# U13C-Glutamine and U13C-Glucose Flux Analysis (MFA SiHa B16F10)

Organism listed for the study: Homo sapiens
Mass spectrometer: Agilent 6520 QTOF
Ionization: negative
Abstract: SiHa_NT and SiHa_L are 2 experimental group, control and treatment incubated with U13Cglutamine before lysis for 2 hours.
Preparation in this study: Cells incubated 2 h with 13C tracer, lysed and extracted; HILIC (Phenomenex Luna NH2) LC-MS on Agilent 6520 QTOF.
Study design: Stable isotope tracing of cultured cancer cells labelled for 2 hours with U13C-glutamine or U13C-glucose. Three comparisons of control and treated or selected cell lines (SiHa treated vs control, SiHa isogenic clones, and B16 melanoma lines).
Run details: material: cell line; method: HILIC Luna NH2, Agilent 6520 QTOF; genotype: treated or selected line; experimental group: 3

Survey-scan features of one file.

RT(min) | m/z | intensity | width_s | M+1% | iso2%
28.05 | 304.167 | 1.1e3 | 23 | - | -
28.05 | 297.152 | 1.0e3 | 76 | - | -
28.07 | 205.160 | 1.2e3 | 20 | - | -
28.07 | 361.189 | 1.1e3 | 13 | - | -
28.08 | 536.806 | 1.8e3 | 88 | - | -
28.10 | 194.905 | 3.6e3 | 21 | - | -
28.10 | 552.817 | 1.6e3 | 99 | 53 | -
28.10 | 533.811 | 1.4e3 | 98 | - | -
28.10 | 416.872 | 1.4e3 | 117 | - | -
28.12 | 291.097 | 1.2e3 | 5 | - | -
28.13 | 518.848 | 2.1e3 | 113 | - | -
28.13 | 364.889 | 1.9e3 | 106 | - | -
28.17 | 515.150 | 2.3e3 | 25 | 43 | -
28.17 | 817.578 | 2.2e3 | 52 | - | -
28.17 | 263.105 | 1.1e3 | 10 | - | -
28.18 | 517.132 | 1.5e3 | 9 | - | -
28.18 | 209.067 | 1.0e3 | 34 | - | -
28.22 | 168.963 | 1.1e3 | 14 | - | -
28.22 | 699.493 | 1.1e3 | 24 | - | -
28.23 | 366.887 | 1.1e3 | 38 | - | -
28.25 | 441.129 | 2.3e3 | 20 | - | -
28.25 | 177.036 | 1.7e3 | 14 | - | -
28.25 | 265.007 | 1.3e3 | 8 | - | -
28.27 | 818.579 | 1.3e3 | 26 | - | -
28.27 | 196.998 | 1.1e3 | 12 | - | -
28.27 | 612.783 | 1.0e3 | 34 | - | -
28.28 | 473.845 | 3.3e3 | 129 | - | -
28.28 | 267.145 | 1.8e3 | 12 | - | -
28.28 | 233.046 | 1.6e3 | 6 | - | -
28.28 | 413.825 | 1.4e3 | 6 | - | -
28.28 | 539.144 | 1.3e3 | 63 | - | -
28.28 | 413.872 | 1.2e3 | 6 | - | -
28.28 | 291.101 | 1.0e3 | 8 | - | -
28.28 | 444.966 | 1.0e3 | 20 | - | -
28.30 | 249.029 | 1.3e3 | 13 | - | -
28.30 | 318.151 | 1.2e3 | 10 | - | -
28.32 | 553.200 | 1.3e3 | 10 | - | -
28.33 | 578.815 | 1.6e3 | 49 | 50 | -
28.33 | 265.004 | 1.3e3 | 42 | - | -
28.35 | 842.590 | 2.0e3 | 54 | - | -
28.35 | 339.897 | 1.2e3 | 63 | - | -
28.38 | 517.097 | 1.2e3 | 13 | - | -
28.40 | 436.970 | 2.6e3 | 181 | - | -
28.40 | 195.033 | 2.4e3 | 95 | - | -
28.42 | 434.972 | 1.5e3 | 32 | - | -
28.45 | 461.287 | 1.3e3 | 39 | - | -
28.47 | 209.070 | 1.0e3 | 7 | - | -
28.48 | 439.876 | 1.2e3 | 36 | - | -
28.50 | 440.872 | 2.3e3 | 108 | - | -
28.50 | 233.043 | 1.5e3 | 9 | - | -
28.50 | 413.859 | 1.4e3 | 11 | - | -
28.50 | 433.287 | 1.3e3 | 26 | - | -
28.50 | 268.153 | 1.3e3 | 85 | - | -
28.50 | 196.993 | 1.1e3 | 6 | - | -
28.52 | 458.829 | 1.6e3 | 94 | - | -
28.52 | 361.191 | 1.4e3 | 25 | - | -
28.52 | 407.263 | 1.2e3 | 27 | - | -
28.52 | 789.546 | 1.1e3 | 53 | - | -
28.52 | 304.167 | 1.1e3 | 31 | - | -
28.53 | 288.909 | 3.2e3 | 130 | - | -
28.53 | 287.912 | 1.2e3 | 31 | - | -
28.55 | 333.268 | 2.2e3 | 47 | 27 | -
28.55 | 457.831 | 2.0e3 | 100 | - | -
28.55 | 714.544 | 1.3e3 | 8 | - | -
28.55 | 157.123 | 1.3e3 | 48 | - | -
28.55 | 475.293 | 1.2e3 | 7 | - | -
28.55 | 291.101 | 1.1e3 | 12 | - | -
28.57 | 535.808 | 2.3e3 | 95 | - | -
28.57 | 289.061 | 2.2e3 | 21 | 32 | -
28.57 | 553.194 | 1.8e3 | 33 | 57 | -
28.57 | 465.144 | 1.7e3 | 17 | - | -
28.58 | 983.000 | 1.5e3 | 81 | - | -
28.58 | 325.026 | 1.3e3 | 41 | - | -
28.58 | 434.971 | 1.2e3 | 9 | - | -
28.58 | 209.067 | 1.2e3 | 73 | - | -
28.58 | 380.974 | 1.0e3 | 58 | - | -
28.58 | 432.833 | 1.0e3 | 30 | - | -
28.60 | 393.289 | 2.4e3 | 52 | - | -
28.60 | 285.047 | 2.2e3 | 44 | - | -
28.60 | 249.029 | 1.4e3 | 11 | - | -
28.60 | 445.223 | 1.3e3 | 17 | - | -
28.60 | 660.196 | 1.3e3 | 10 | - | -
28.62 | 578.816 | 1.5e3 | 55 | 49 | 44
28.62 | 313.253 | 1.1e3 | 40 | - | -
28.62 | 334.146 | 1.0e3 | 25 | - | -
28.63 | 267.145 | 1.7e3 | 10 | - | -
28.63 | 150.938 | 1.3e3 | 55 | - | -
28.63 | 196.994 | 1.2e3 | 56 | - | -
28.63 | 494.957 | 1.2e3 | 10 | - | -
28.65 | 361.189 | 1.4e3 | 62 | - | -
28.65 | 202.053 | 1.1e3 | 22 | - | -
28.67 | 367.244 | 3.4e3 | 43 | 32 | 49
28.67 | 602.236 | 1.7e3 | 37 | - | -
28.68 | 380.901 | 1.2e3 | 8 | - | -
28.70 | 659.198 | 3.1e3 | 73 | - | -
28.70 | 177.040 | 2.3e3 | 300 | - | -
28.70 | 143.107 | 1.3e3 | 19 | - | -
28.70 | 726.543 | 1.2e3 | 88 | - | -
28.70 | 399.864 | 1.1e3 | 74 | 39 | -
28.70 | 411.242 | 1.0e3 | 22 | - | -
28.70 | 291.099 | 1.0e3 | 10 | - | -
28.72 | 253.020 | 2.4e3 | 192 | - | -
28.72 | 490.799 | 1.3e3 | 28 | - | -
28.72 | 413.823 | 1.1e3 | 8 | - | -
28.77 | 793.318 | 1.1e3 | 7 | - | -
28.78 | 289.056 | 2.7e3 | 11 | - | -
28.78 | 714.546 | 1.6e3 | 9 | - | -
28.82 | 714.539 | 1.6e3 | 74 | - | -
28.83 | 407.264 | 1.4e3 | 69 | - | -
28.83 | 475.300 | 1.1e3 | 38 | - | -
28.85 | 261.127 | 1.3e3 | 114 | - | -
28.85 | 500.840 | 1.1e3 | 26 | - | -
28.87 | 196.908 | 1.3e3 | 8 | - | -
28.88 | 788.543 | 1.8e3 | 104 | - | -
28.88 | 660.201 | 1.7e3 | 78 | - | -
28.90 | 233.047 | 2.1e3 | 32 | - | -
28.90 | 413.871 | 1.3e3 | 11 | - | -
28.90 | 176.928 | 1.3e3 | 44 | - | -
28.90 | 700.520 | 1.2e3 | 79 | - | -
28.92 | 196.906 | 1.4e3 | 12 | - | -
28.92 | 150.938 | 1.2e3 | 10 | - | -
28.93 | 134.973 | 1.2e3 | 106 | - | -
28.93 | 494.956 | 1.0e3 | 46 | - | -
28.95 | 285.048 | 2.2e3 | 15 | - | -
28.95 | 430.972 | 1.0e3 | 31 | - | -
28.97 | 257.924 | 1.6e3 | 98 | - | -
28.97 | 996.502 | 1.1e3 | 5 | - | -
28.98 | 254.904 | 1.2e3 | 9 | - | -
29.00 | 267.147 | 2.1e3 | 58 | - | -
29.00 | 434.972 | 1.5e3 | 109 | - | -
29.00 | 259.921 | 1.2e3 | 28 | - | -
29.00 | 155.060 | 1.1e3 | 23 | - | -
29.00 | 265.005 | 1.0e3 | 13 | - | -
29.02 | 247.044 | 2.6e3 | 60 | - | -
29.02 | 517.090 | 1.2e3 | 25 | - | -
29.03 | 212.914 | 1.3e3 | 16 | - | -
29.03 | 287.910 | 1.2e3 | 16 | - | -
29.03 | 176.927 | 1.1e3 | 17 | - | -
29.03 | 477.840 | 1.0e3 | 130 | - | -
29.05 | 432.261 | 1.2e3 | 26 | - | -
29.05 | 473.289 | 1.1e3 | 38 | - | -
29.05 | 199.170 | 1.1e3 | 107 | - | -
29.07 | 264.008 | 1.8e3 | 21 | - | -
29.08 | 233.043 | 1.7e3 | 13 | - | -
29.08 | 760.511 | 1.2e3 | 32 | 45 | -
29.10 | 120.037 | 1.4e3 | 115 | - | -
29.10 | 228.205 | 1.1e3 | 70 | - | -
29.10 | 648.457 | 1.0e3 | 64 | - | -
29.13 | 752.559 | 2.4e3 | 182 | - | -
29.13 | 364.889 | 1.2e3 | 58 | - | -
29.13 | 330.987 | 1.2e3 | 44 | - | -
29.15 | 195.031 | 1.4e3 | 6 | - | -
29.15 | 673.251 | 1.1e3 | 48 | 59 | -
29.17 | 275.107 | 2.2e3 | 150 | - | -
29.17 | 514.947 | 1.1e3 | 118 | - | -
29.18 | 861.551 | 2.0e3 | 39 | 57 | -
29.18 | 272.883 | 1.1e3 | 16 | - | -
29.18 | 334.142 | 1.1e3 | 36 | - | -
29.18 | 339.897 | 1.0e3 | 34 | - | -
29.20 | 416.269 | 1.1e3 | 15 | - | -
29.25 | 864.560 | 1.7e3 | 31 | - | -
29.27 | 234.923 | 2.7e3 | 90 | - | -
29.28 | 742.539 | 1.1e3 | 91 | - | -
29.32 | 194.930 | 2.6e3 | 12 | - | -
29.32 | 285.047 | 2.2e3 | 126 | - | -
29.32 | 249.025 | 1.9e3 | 12 | - | -
29.32 | 887.561 | 1.2e3 | 56 | - | -
29.32 | 863.557 | 1.0e3 | 37 | - | -
29.33 | 771.565 | 1.1e3 | 29 | - | -
29.35 | 885.549 | 2.0e3 | 38 | 56 | -
29.35 | 195.033 | 1.8e3 | 82 | - | -
29.37 | 265.005 | 1.3e3 | 76 | - | -
29.37 | 270.932 | 1.2e3 | 15 | - | -
29.37 | 700.516 | 1.1e3 | 23 | - | -
29.40 | 774.536 | 1.5e3 | 36 | - | -
29.40 | 150.937 | 1.3e3 | 41 | - | -
29.42 | 176.929 | 1.1e3 | 18 | - | -
29.42 | 671.462 | 1.0e3 | 75 | - | -
29.43 | 332.271 | 2.1e3 | 53 | - | -
29.47 | 199.170 | 1.1e3 | 42 | - | -
29.48 | 714.539 | 1.3e3 | 50 | - | -
29.48 | 254.906 | 1.1e3 | 29 | - | -
29.48 | 674.474 | 1.0e3 | 69 | - | -
29.50 | 249.029 | 1.9e3 | 16 | - | -
29.52 | 458.830 | 1.1e3 | 51 | - | -
29.53 | 773.535 | 2.4e3 | 30 | - | -
29.53 | 465.170 | 1.4e3 | 13 | - | -
29.53 | 416.266 | 1.0e3 | 30 | - | -
29.55 | 318.150 | 1.3e3 | 56 | - | -
29.57 | 254.907 | 1.1e3 | 7 | - | -
29.57 | 748.538 | 1.1e3 | 36 | - | -
29.58 | 196.905 | 1.1e3 | 17 | - | -
29.58 | 259.921 | 1.0e3 | 27 | - | -
29.60 | 194.934 | 3.2e3 | 37 | - | -
29.65 | 209.935 | 1.0e3 | 12 | - | -
29.67 | 176.982 | 1.1e3 | 36 | - | -
29.68 | 330.291 | 2.3e3 | 62 | - | -
29.68 | 249.027 | 1.8e3 | 13 | - | -
29.70 | 264.008 | 1.5e3 | 87 | - | -
29.70 | 195.037 | 1.3e3 | 11 | - | -
